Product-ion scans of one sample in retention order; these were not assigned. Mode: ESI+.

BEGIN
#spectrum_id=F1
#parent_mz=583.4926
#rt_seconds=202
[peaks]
• 219.1777=3
• 297.1190=4
• 305.2603=4
• 430.3690=5
• 548.4736=11
• 565.4733=14
• 583.4885=100
END

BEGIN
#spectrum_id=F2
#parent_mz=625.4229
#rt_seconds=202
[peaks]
• 69.0729=10
• 233.1514=10
• 341.1071=46
• 432.3828=91
• 467.2354=54
• 485.2149=55
• 507.2253=14
• 519.2277=14
• 521.2001=43
• 521.2267=43
• 537.2099=43
• 563.2203=59
• 565.2250=59
• 565.3357=74
• 565.3685=44
• 581.2053=100
• 581.2315=75
• 607.4786=31
END

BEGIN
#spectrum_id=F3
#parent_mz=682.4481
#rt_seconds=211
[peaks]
• 59.0627=7
• 119.0858=30
• 133.0630=23
• 184.0755=3
• 219.1776=2
• 235.1477=6
• 237.1617=15
• 307.1233=6
• 369.2321=4
• 391.2879=4
• 397.1932=4
• 397.2091=12
• 411.1743=29
• 413.1935=4
• 424.2156=3
• 429.2067=8
• 516.2066=3
• 531.2510=8
• 531.2784=51
• 545.2540=5
• 545.2728=5
• 581.2417=5
• 620.1594=7
• 622.2065=7
• 637.3170=18
• 637.3424=21
• 665.3391=100
• 682.4421=67
END

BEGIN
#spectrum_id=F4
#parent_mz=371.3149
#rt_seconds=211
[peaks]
• 71.0885=11
• 83.0486=7
• 88.0761=5
• 101.0616=31
• 111.0399=3
• 129.0568=100
• 147.0653=29
• 208.9417=4
• 241.1796=48
• 259.1837=8
• 268.2593=17
• 268.9805=13
• 310.9914=14
• 329.2000=5
END

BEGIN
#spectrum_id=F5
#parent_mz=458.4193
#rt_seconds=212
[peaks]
• 88.1115=46
• 88.1199=9
• 155.0305=9
• 155.0380=6
• 165.0940=6
• 173.0413=17
• 174.0466=20
• 184.0698=6
• 285.0558=10
• 285.1664=19
• 286.1646=24
• 324.2219=14
• 324.2340=4
• 338.2032=11
• 341.2357=16
• 342.2345=19
• 395.3845=6
• 398.2585=6
• 398.2766=10
• 398.3028=100
• 416.3073=36
• 441.3197=32
• 458.4139=42
END

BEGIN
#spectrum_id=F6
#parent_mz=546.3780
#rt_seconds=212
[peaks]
• 69.0729=3
• 133.0661=19
• 133.1140=4
• 135.0801=6
• 177.0910=86
• 229.0928=5
• 291.2414=5
• 413.2877=3
• 427.2968=15
• 486.2704=2
• 487.2855=10
• 513.4466=4
• 528.2837=5
• 528.4346=9
• 529.3516=34
• 529.4018=4
• 529.4482=7
• 546.3766=100
END

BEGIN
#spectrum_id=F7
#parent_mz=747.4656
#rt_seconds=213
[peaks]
• 163.1121=2
• 219.1725=2
• 276.0986=20
• 294.1110=2
• 382.1356=3
• 400.1442=11
• 438.1979=12
• 488.1894=4
• 506.1901=46
• 544.2407=6
• 562.2526=42
• 600.3063=5
• 618.3138=100
• 618.3488=17
• 625.2595=3
• 643.3173=6
• 674.3435=4
• 674.3734=38
• 729.5140=11
• 730.4323=7
• 730.4530=12
• 747.4686=61
END

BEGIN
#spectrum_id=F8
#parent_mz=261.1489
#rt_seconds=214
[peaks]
• 54.9872=4
• 93.0708=5
• 98.9761=100
• 99.9795=20
• 99.9864=4
• 116.9821=3
• 140.0002=28
• 141.0015=10
• 141.0358=11
• 141.0489=4
• 159.0016=5
• 159.0172=6
• 159.0311=12
• 160.0016=29
• 160.0381=14
• 176.9992=12
• 177.0412=7
• 178.0128=6
• 178.0459=3
• 200.9993=14
• 226.1725=5
• 238.0655=7
END

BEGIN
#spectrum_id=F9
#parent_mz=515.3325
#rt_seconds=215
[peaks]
• 125.1057=1
• 175.0372=2
• 229.1132=2
• 249.8726=2
• 323.2316=1
• 336.3250=3
• 453.3323=21
• 455.2099=5
• 457.2734=2
• 471.3370=55
• 480.3784=3
• 515.3271=100
END

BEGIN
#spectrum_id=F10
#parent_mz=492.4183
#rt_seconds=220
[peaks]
• 100.1122=2
• 102.1281=100
• 251.0488=13
• 307.1104=17
• 325.2149=3
• 363.1709=35
• 369.0133=3
• 419.2353=27
• 419.2587=2
• 475.2966=40
• 475.3616=2
END

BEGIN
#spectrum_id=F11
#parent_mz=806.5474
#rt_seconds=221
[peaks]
• 184.0724=18
• 184.1072=1
• 391.2956=2
• 399.2585=4
• 413.2653=5
• 414.2661=5
• 415.2043=3
• 415.2183=1
• 415.2652=1
• 415.2870=2
• 416.2144=3
• 416.2703=2
• 447.3825=2
• 448.2157=3
• 650.4415=1
• 682.2051=1
• 686.3196=2
• 705.3027=2
• 746.2352=2
• 746.4484=2
• 761.3923=2
• 771.5361=1
• 772.5720=2
• 788.5504=3
• 789.4053=1
• 789.4846=4
• 789.5639=2
• 806.5536=100
END

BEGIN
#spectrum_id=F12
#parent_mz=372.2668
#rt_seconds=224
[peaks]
• 59.0644=1
• 59.0731=1
• 70.0677=3
• 88.0770=9
• 111.1189=2
• 119.0859=31
• 205.1024=7
• 220.1205=17
• 220.1308=12
• 235.1469=70
• 235.1688=2
• 311.2937=19
• 312.3197=3
• 327.1936=4
• 342.2275=3
• 355.1131=25
• 355.2188=5
• 372.2700=100
END

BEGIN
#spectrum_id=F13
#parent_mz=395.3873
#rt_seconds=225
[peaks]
• 99.0801=3
• 133.0840=4
• 139.0373=15
• 149.0248=4
• 149.1282=4
• 151.0240=8
• 151.0344=8
• 377.3718=43
• 378.3241=12
• 378.3378=19
• 395.3837=100
END

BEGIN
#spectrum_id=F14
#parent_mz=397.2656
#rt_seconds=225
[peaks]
• 98.9748=4
• 109.0937=8
• 149.0268=35
• 149.0334=14
• 150.0249=9
• 155.0351=5
• 173.0410=43
• 256.9695=40
• 317.0100=14
• 323.2290=100
• 341.2173=29
• 341.2472=54
• 397.2696=81
END

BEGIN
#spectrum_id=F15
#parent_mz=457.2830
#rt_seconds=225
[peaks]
• 59.0639=4
• 173.0410=5
• 285.1676=5
• 323.2252=100
• 337.2525=6
• 341.2335=29
• 341.2596=3
• 355.2188=2
• 379.2470=4
• 397.2901=23
• 401.2196=4
• 416.2631=5
• 440.2509=3
• 457.2845=90
END

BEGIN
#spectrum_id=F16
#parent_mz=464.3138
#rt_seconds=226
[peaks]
• 71.0915=4
• 181.0258=4
• 223.0666=8
• 237.1628=15
• 404.0104=6
• 423.3260=38
• 429.0920=3
• 431.0925=6
• 447.0972=15
• 447.2837=100
• 464.3103=32
END

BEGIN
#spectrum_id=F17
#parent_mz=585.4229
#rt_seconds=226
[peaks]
• 116.9692=2
• 133.0865=9
• 165.0911=100
• 179.1045=8
• 195.0335=75
• 389.2393=24
• 429.3800=17
• 479.3108=33
END

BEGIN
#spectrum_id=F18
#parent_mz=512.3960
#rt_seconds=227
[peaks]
• 111.1181=3
• 125.0552=2
• 133.0848=7
• 139.0755=3
• 151.1481=5
• 153.0526=9
• 155.0631=2
• 199.0582=4
• 323.3331=11
• 327.2058=16
• 361.3037=6
• 361.3439=6
• 373.3550=8
• 379.3572=26
• 381.3369=11
• 417.3158=3
• 417.3369=12
• 421.3650=37
• 430.2369=6
• 435.3500=24
• 449.3571=9
• 449.3795=6
• 467.3672=14
• 477.3456=10
• 495.3665=17
• 512.3925=100
END

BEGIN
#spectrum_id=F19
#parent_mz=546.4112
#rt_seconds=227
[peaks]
• 165.0884=100
• 173.1002=10
• 229.0823=23
• 323.2265=18
• 403.2260=5
• 427.2970=21
• 429.3635=42
• 486.2627=23
• 511.3494=6
• 512.3552=46
• 528.3973=6
• 529.3754=86
END

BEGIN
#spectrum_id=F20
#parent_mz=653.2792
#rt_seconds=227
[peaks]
• 385.1636=5
• 409.0695=5
• 528.9117=3
• 541.1514=13
• 593.1727=6
• 597.2155=28
• 597.2477=5
• 653.2832=100
END

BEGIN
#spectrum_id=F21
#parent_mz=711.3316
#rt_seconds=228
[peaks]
• 59.0617=12
• 413.2706=9
• 538.0061=8
• 675.1928=2
• 681.7639=5
• 711.3323=100
END

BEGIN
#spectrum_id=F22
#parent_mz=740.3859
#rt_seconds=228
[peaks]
• 88.1126=22
• 381.2859=6
• 381.2997=8
• 413.2671=16
• 414.2625=2
• 618.3091=10
• 653.3091=10
• 740.3899=100
END

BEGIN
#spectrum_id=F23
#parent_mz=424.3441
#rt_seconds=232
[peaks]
• 57.0726=3
• 71.0885=4
• 127.1105=4
• 133.0877=7
• 145.0988=3
• 149.0227=20
• 163.0760=3
• 172.9468=5
• 215.9968=3
• 232.9999=7
• 239.1507=14
• 258.0075=7
• 279.1547=6
• 280.1898=3
• 323.0034=2
• 325.2775=3
• 327.2025=4
• 347.0206=3
• 350.2654=6
• 364.1988=3
• 371.2923=5
• 389.2670=5
• 389.3101=3
• 406.3331=45
• 407.2486=6
• 407.3016=7
• 407.3348=16
• 424.3434=100
END

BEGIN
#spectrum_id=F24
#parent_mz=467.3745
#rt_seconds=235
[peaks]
• 88.1152=25
• 149.0200=24
• 149.0307=11
• 167.0309=10
• 215.0217=12
• 274.9811=9
• 275.0817=9
• 277.0256=22
• 391.2878=5
• 407.0591=21
• 414.3539=16
• 421.3643=16
• 425.0734=11
• 432.3364=5
• 449.0888=22
• 467.3720=100
END

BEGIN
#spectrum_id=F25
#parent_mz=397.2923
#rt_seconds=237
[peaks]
• 71.0903=4
• 88.1099=5
• 121.0319=12
• 149.0240=74
• 150.0265=17
• 155.0319=34
• 172.0414=7
• 173.0411=29
• 173.0552=12
• 256.9629=36
• 285.1684=37
• 337.2234=13
• 380.2060=19
• 380.2260=14
• 397.2962=100
END

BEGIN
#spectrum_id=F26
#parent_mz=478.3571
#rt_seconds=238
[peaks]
• 88.0763=2
• 88.1131=100
• 183.0400=5
• 228.9982=7
• 230.0112=3
• 435.1627=3
• 436.1717=16
• 443.3531=2
END

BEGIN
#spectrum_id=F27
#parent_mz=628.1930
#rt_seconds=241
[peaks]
• 73.0479=4
• 207.0341=4
• 209.0127=3
• 223.0637=23
• 225.0407=4
• 267.0006=15
• 281.0508=22
• 285.0087=8
• 297.0839=7
• 299.0573=4
• 324.9868=3
• 341.0175=21
• 341.0368=6
• 355.0683=99
• 359.0284=5
• 371.0992=100
• 389.1204=3
• 429.0867=16
• 445.1186=31
• 519.1460=3
• 593.1515=7
• 611.1603=5
• 628.1902=58
END

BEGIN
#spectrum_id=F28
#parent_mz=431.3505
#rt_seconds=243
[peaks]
• 57.0719=5
• 59.0653=3
• 71.0891=5
• 81.0677=3
• 83.0868=2
• 85.1056=2
• 111.1218=2
• 151.0750=7
• 156.1374=4
• 157.1464=3
• 165.0556=4
• 165.0914=5
• 167.0694=27
• 174.1491=20
• 175.1500=9
• 191.1100=2
• 193.0798=2
• 207.1006=4
• 221.1172=3
• 291.3004=2
• 297.2797=37
• 298.2829=72
• 326.9869=3
• 371.2133=5
• 413.3381=4
• 413.3467=2
• 413.3849=4
• 431.3509=100
END

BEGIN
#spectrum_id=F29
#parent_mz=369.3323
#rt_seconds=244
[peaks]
• 57.0765=10
• 85.0652=13
• 135.1219=24
• 161.1290=43
• 192.9664=38
• 266.9807=100
• 324.3240=67
• 327.0829=12
• 352.1988=13
END

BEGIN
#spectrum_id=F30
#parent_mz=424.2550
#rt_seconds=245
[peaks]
• 57.0744=4
• 71.0873=8
• 78.9733=2
• 106.9652=13
• 108.9762=9
• 136.9723=82
• 149.0186=3
• 164.9665=96
• 182.9775=100
• 183.0019=10
• 214.9564=4
• 239.1662=18
• 276.0024=8
• 295.1021=43
• 295.1155=10
• 407.2085=13
• 407.2317=82
• 424.2589=54
END

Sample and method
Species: Homo sapiens
This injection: clinical group: metabolic syndrome; material: plasma; time: visit 4
Title: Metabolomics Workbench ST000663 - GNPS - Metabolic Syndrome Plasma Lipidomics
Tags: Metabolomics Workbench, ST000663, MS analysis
